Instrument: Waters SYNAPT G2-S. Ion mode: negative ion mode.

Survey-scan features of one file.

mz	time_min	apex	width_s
838.6085	9.24	5.3e2	25
461.1644	9.24	4.7e2	22
263.1326	9.24	4.1e2	15
327.1619	9.26	7.6e2	45
651.3805	9.26	6.8e2	37
395.1697	9.26	5.4e2	10
237.1158	9.26	4.7e2	24
437.1332	9.26	3.2e2	9
339.1647	9.28	7.4e2	42
1186.7946	9.28	4.9e2	8
749.3933	9.28	4.4e2	9
335.1900	9.30	1.2e3	36
713.4024	9.30	8.9e2	7
453.3958	9.30	7.1e2	15
908.6072	9.30	5.9e2	26
321.2332	9.30	3.4e2	9
409.2611	9.30	3.2e2	8
471.1145	9.31	7.3e2	6
701.3919	9.31	6.8e2	56
184.0151	9.31	6.7e2	36
350.2384	9.31	5.5e2	6
705.3986	9.31	5.3e2	13
583.3671	9.31	4.7e2	15
307.2641	9.31	4.6e2	9
858.5889	9.31	3.8e2	8
1095.6216	9.31	3.7e2	4
749.3693	9.31	3.2e2	13
285.2442	9.33	7.7e2	23
200.8575	9.33	6.0e2	38
703.3554	9.33	5.8e2	19
1045.5939	9.33	5.2e2	24
936.5450	9.33	3.8e2	21
488.1357	9.33	3.8e2	8
353.1783	9.33	3.1e2	7
905.5114	9.35	3.8e2	5
459.1000	9.35	3.1e2	7
765.3422	9.36	1.1e3	16
687.3922	9.36	8.4e2	8
693.3656	9.36	6.7e2	12
319.1940	9.36	4.4e2	12
174.8638	9.36	3.8e2	8
422.2306	9.38	8.3e2	21
832.5748	9.38	7.5e2	23
267.1964	9.38	6.4e2	5
489.1283	9.38	5.8e2	51
134.8941	9.38	5.7e2	90
454.1474	9.38	5.2e2	11
419.1548	9.38	4.5e2	20
1063.6101	9.38	3.5e2	8
540.3311	9.40	1.1e3	4
1029.6105	9.40	1.1e3	11
757.3933	9.40	9.8e2	6
773.3632	9.40	7.1e2	7
1016.6001	9.40	7.0e2	7
762.3496	9.40	6.8e2	11
724.3475	9.40	6.5e2	8
483.3005	9.40	6.2e2	36
703.3880	9.40	5.1e2	10
695.5494	9.40	4.9e2	10
309.2046	9.40	4.6e2	16
749.3418	9.40	4.4e2	14
789.3554	9.40	3.1e2	4
789.3356	9.42	8.4e2	7
688.3887	9.42	6.5e2	32
766.6060	9.42	5.5e2	9
354.2242	9.42	4.4e2	14
409.1795	9.42	3.4e2	12
691.4281	9.43	1.0e3	30
1005.6295	9.43	6.4e2	7
361.1668	9.43	6.3e2	33
355.1586	9.43	5.0e2	11
781.3315	9.43	4.9e2	24
819.3720	9.43	4.8e2	9
680.4057	9.43	4.4e2	8
953.2467	9.43	3.6e2	10
323.2077	9.43	3.1e2	5
808.3493	9.45	9.5e2	9
421.2743	9.45	8.4e2	15
327.2545	9.45	8.2e2	14
671.3946	9.45	7.8e2	14
965.5889	9.45	7.7e2	11
1030.6229	9.45	7.6e2	8
730.4207	9.45	7.2e2	10
249.1132	9.45	6.6e2	12
235.1338	9.45	5.7e2	16
813.3579	9.45	5.5e2	9
492.1482	9.45	5.4e2	16
713.4220	9.45	5.1e2	13
474.1195	9.45	5.0e2	24
932.6106	9.45	4.5e2	15
1010.6427	9.45	4.2e2	10
815.3572	9.48	1.2e3	8
807.3446	9.48	1.0e3	7
750.3474	9.48	9.6e2	8
1031.5805	9.48	9.1e2	9
355.2498	9.48	8.4e2	16
1041.6353	9.48	8.3e2	6
722.3510	9.48	7.9e2	8
765.3596	9.48	7.4e2	10
1017.6293	9.48	7.3e2	12
803.4008	9.48	6.9e2	11
991.6027	9.48	6.9e2	11
371.2470	9.48	5.0e2	6
277.1452	9.50	1.1e3	6
461.1608	9.50	9.4e2	27
317.2039	9.50	8.9e2	21
1033.6323	9.50	8.7e2	14
255.2332	9.50	8.4e2	25
678.4142	9.50	6.6e2	26
837.3374	9.50	6.1e2	10
1020.6562	9.50	6.1e2	25
328.1970	9.50	6.1e2	12
345.1725	9.50	4.5e2	21
673.4361	9.50	3.9e2	8
883.6302	9.50	3.6e2	12
566.3484	9.51	8.3e2	4
1032.6190	9.51	4.1e2	16
283.2272	9.51	4.0e2	18
661.3801	9.53	9.9e2	7
199.8507	9.53	6.5e2	66
778.5090	9.53	6.2e2	22
803.6323	9.53	5.8e2	11
1070.8038	9.53	5.1e2	34
411.2463	9.53	4.8e2	11
369.1739	9.53	4.4e2	11
325.2602	9.55	6.7e2	31
491.1426	9.55	6.6e2	14
805.6191	9.55	6.3e2	12
867.6311	9.55	5.8e2	14
1047.6088	9.55	5.4e2	18
830.5951	9.55	5.1e2	10
679.4008	9.56	1.0e3	9
387.2171	9.56	7.0e2	16
453.1552	9.56	5.2e2	9
659.3483	9.56	4.4e2	9
842.5353	9.56	4.1e2	9
513.3150	9.56	3.7e2	11
1140.7730	9.56	3.3e2	11
751.5535	9.58	1.2e3	16
466.3296	9.58	7.8e2	10
713.4668	9.58	6.7e2	17
305.1750	9.58	6.3e2	5
991.6057	9.58	5.9e2	4
541.1062	9.58	4.9e2	9
848.5486	9.58	4.2e2	6
1058.7917	9.58	3.8e2	10
637.3597	9.58	3.2e2	10
433.1347	9.60	6.6e2	17
180.9230	9.60	5.6e2	12
485.1301	9.60	4.9e2	20
1045.7792	9.60	4.2e2	23
821.4914	9.60	4.1e2	9
1035.6440	9.60	4.1e2	10
696.5536	9.60	3.7e2	12
280.1670	9.60	3.1e2	7
752.5594	9.62	9.5e2	14
401.1924	9.62	8.0e2	8
307.2260	9.62	7.4e2	23
235.1001	9.62	5.6e2	40
766.3354	9.62	4.9e2	6
437.2902	9.62	4.5e2	6
481.3040	9.62	3.6e2	11
324.1734	9.62	3.5e2	8
521.1321	9.62	3.5e2	14
243.1968	9.63	1.2e3	5
673.3606	9.63	1.1e3	34
699.3964	9.63	9.7e2	43
381.2493	9.63	7.7e2	15
322.2459	9.63	5.1e2	6
858.5900	9.63	5.0e2	18
387.0981	9.63	4.2e2	13
641.4285	9.63	3.8e2	14
823.6130	9.63	3.6e2	7
171.9465	9.63	3.3e2	5
338.1877	9.63	2.8e2	4
453.4001	9.65	1.2e3	8
313.0803	9.65	1.0e3	6
335.2133	9.65	9.0e2	28
1030.6003	9.65	4.2e2	15
103.0140	9.65	3.4e2	10
765.4536	9.65	2.7e2	10
635.3949	9.67	7.8e2	8
677.3724	9.67	6.2e2	19
283.2639	9.67	4.7e2	9
442.2571	9.67	4.1e2	7
287.2024	9.67	3.8e2	9
411.2406	9.67	2.9e2	6
492.3464	9.68	1.1e3	5
423.1621	9.68	1.1e3	19
552.3713	9.68	9.9e2	4
295.1853	9.68	6.2e2	19
427.1153	9.68	6.0e2	9
838.6220	9.68	4.6e2	28
474.1204	9.68	4.6e2	8
1019.6531	9.70	8.9e2	26
723.5845	9.70	3.6e2	5
909.6054	9.70	3.2e2	11
291.1629	9.70	2.9e2	9
992.5971	9.70	2.9e2	10
492.3606	9.72	8.3e2	17
